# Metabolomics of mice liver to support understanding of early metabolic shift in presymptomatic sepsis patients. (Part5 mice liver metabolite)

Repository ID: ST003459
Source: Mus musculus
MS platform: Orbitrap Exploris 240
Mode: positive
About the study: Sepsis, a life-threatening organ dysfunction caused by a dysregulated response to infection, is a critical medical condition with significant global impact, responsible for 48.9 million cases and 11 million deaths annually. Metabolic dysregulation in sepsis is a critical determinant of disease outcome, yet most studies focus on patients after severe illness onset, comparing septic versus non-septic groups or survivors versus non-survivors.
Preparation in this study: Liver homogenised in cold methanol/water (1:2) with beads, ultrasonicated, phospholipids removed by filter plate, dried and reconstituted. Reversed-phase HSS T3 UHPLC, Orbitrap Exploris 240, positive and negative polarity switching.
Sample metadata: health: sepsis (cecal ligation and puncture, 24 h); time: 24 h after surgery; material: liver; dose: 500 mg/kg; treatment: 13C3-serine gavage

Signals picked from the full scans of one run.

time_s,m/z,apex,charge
460,337.116,6.4e5,-
460,186.149,4.8e5,-
460,783.143,3.1e5,-
461,163.075,8.5e5,-
461,384.296,6.5e5,-
461,367.269,5.6e5,-
461,322.915,3.0e5,-
462,259.238,1.6e6,-
463,245.175,3.1e5,-
464,251.128,1.8e6,-
464,273.110,4.7e5,-
464,233.117,1.7e6,-
464,495.224,1.2e6,-
464,299.062,1.1e6,-
465,199.180,3.5e5,-
466,266.152,1.9e6,-
466,135.080,1.8e6,-
466,298.178,1.4e6,-
466,243.195,1.1e6,-
466,177.055,1.1e6,-
466,242.211,9.7e5,-
466,227.212,7.4e5,-
466,95.085,6.3e5,-
466,249.149,5.4e5,-
466,109.101,9.9e5,-
466,235.133,5.1e5,-
467,241.178,4.4e5,-
467,255.158,4.2e5,-
468,195.138,3.7e5,-
468,155.107,6.2e5,-
468,181.122,2.3e5,-
469,346.223,8.4e5,-
470,225.061,2.0e6,-
470,448.218,1.7e6,-
470,215.164,4.4e5,-
470,269.175,2.1e5,-
470,183.138,3.5e5,-
470,123.080,2.0e5,-
471,265.104,1.0e6,-
471,170.154,6.9e5,-
471,237.157,6.3e5,-
471,308.170,5.2e5,-
471,237.147,4.3e5,-
471,100.076,3.5e5,-
471,167.107,2.3e5,-
472,442.338,4.2e5,-
472,102.091,3.0e5,-
472,226.951,2.0e5,-
473,350.987,6.2e5,-
473,254.994,5.5e5,-
473,98.984,5.0e5,-
473,174.992,1.5e6,-
473,534.255,9.9e5,-
473,348.990,7.2e5,-
474,244.206,3.9e5,-
474,196.170,1.9e5,-
475,376.260,1.1e6,-
475,308.186,3.7e5,-
475,264.873,2.3e5,-
475,123.080,1.9e5,-
475,197.154,3.2e5,-
476,202.180,7.1e5,-
476,242.212,4.0e5,-
476,266.139,3.6e5,-
477,620.291,7.9e5,-
478,225.149,1.5e6,-
478,396.274,2.7e5,-
478,141.102,1.9e5,-
479,88.084,1.7e6,-
479,81.070,1.3e6,-
479,139.148,1.2e6,-
479,97.101,6.2e5,-
479,309.204,5.1e5,-
479,179.107,4.5e5,-
479,177.127,4.0e5,-
479,277.179,2.9e5,-
479,205.159,2.8e5,-
479,217.143,1.9e5,-
479,249.185,6.2e5,-
479,427.317,3.0e5,-
479,187.148,2.7e5,-
480,376.298,6.8e5,-
480,223.169,2.9e5,-
481,209.154,1.3e6,-
481,225.196,1.2e6,-
481,228.269,7.3e5,-
481,361.327,6.8e5,-
481,213.149,2.7e5,-
481,285.206,2.7e5,-
481,267.195,2.5e5,-
481,295.190,5.0e5,-
481,490.265,3.9e5,-
481,181.122,3.2e5,-
481,297.242,2.9e5,-
482,299.062,3.6e5,-
482,213.185,2.0e5,-
482,279.232,2.0e5,-
482,500.380,2.0e5,-
483,198.185,4.0e5,-
483,369.384,2.8e5,-
483,384.274,3.2e5,-
483,758.570,2.2e5,-
484,227.201,6.1e5,-
485,249.206,1.4e6,1
485,302.269,1.2e6,-
485,437.193,4.4e5,-
485,319.175,3.7e5,-
485,119.086,3.5e5,-
485,184.170,3.4e5,-
485,173.154,3.3e5,-
485,446.254,2.9e5,-
485,255.157,1.9e5,-
485,217.106,1.8e5,-
485,616.177,1.2e6,1
485,219.138,6.7e5,-
485,254.211,4.3e5,-
485,271.188,3.2e5,-
485,115.112,2.4e5,-
486,381.298,4.5e5,1
486,272.222,2.7e5,-
487,230.248,7.2e5,-
487,214.253,5.1e5,-
487,283.188,2.9e5,-
487,217.122,2.6e5,-
487,243.195,1.8e5,-
487,193.159,2.0e5,-
488,171.102,2.0e6,-
488,129.055,8.2e5,-
488,189.112,7.4e5,-
488,143.070,4.6e5,-
488,706.328,4.4e5,-
488,253.180,4.3e5,-
488,111.044,3.4e5,-
488,331.217,2.9e5,-
488,251.047,1.8e5,-
488,226.217,1.8e5,-
488,377.301,1.8e5,-
489,227.164,2.0e6,1
489,209.154,1.5e6,1
489,249.146,8.6e5,-
489,177.127,3.9e5,-
489,135.117,3.4e5,-
489,200.237,3.2e5,-
489,253.141,3.1e5,-
489,219.174,2.6e5,-
489,149.132,2.5e5,-
489,191.143,2.0e6,-
489,278.209,1.3e6,1
489,221.117,1.1e6,-
489,290.269,1.0e6,-
489,277.180,8.8e5,-
489,310.235,7.1e5,-
489,294.206,3.7e5,-
489,149.060,2.5e5,-
489,239.201,2.2e5,-
491,387.193,3.3e5,-
491,182.009,2.2e5,-
492,256.263,1.9e5,-
493,252.172,2.4e5,-
493,363.099,2.3e5,-
493,347.125,1.2e6,1
493,311.128,5.3e5,-
493,135.080,3.9e5,-
493,223.075,3.4e5,-
494,230.248,5.0e5,-
494,217.162,2.1e5,-
494,177.055,7.8e5,-
494,251.128,4.7e5,-
494,129.127,3.3e5,-
494,217.143,2.1e5,-
495,645.401,9.9e5,2
495,239.162,9.3e5,-
495,111.117,8.2e5,-
495,304.300,8.0e5,-
495,263.081,5.7e5,-
496,535.335,1.9e6,2
496,579.863,1.1e6,-
496,601.876,9.8e5,-
496,229.143,6.6e5,-
496,558.351,4.5e5,-
496,153.127,3.4e5,-
496,343.209,2.1e5,-
496,342.170,1.9e5,-
497,513.322,1.5e6,2
497,469.296,1.1e6,-
497,315.093,9.7e5,-
497,337.075,8.2e5,-
497,491.811,8.0e5,-
497,299.062,6.8e5,-
497,224.062,6.2e5,-
497,332.120,5.4e5,-
497,225.060,5.3e5,-
497,430.888,4.9e5,-
497,298.082,4.6e5,-
497,432.885,3.9e5,-
497,428.891,2.5e5,-
497,452.870,2.5e5,-
497,288.290,1.5e6,1
497,447.283,6.9e5,2
497,268.227,6.6e5,-
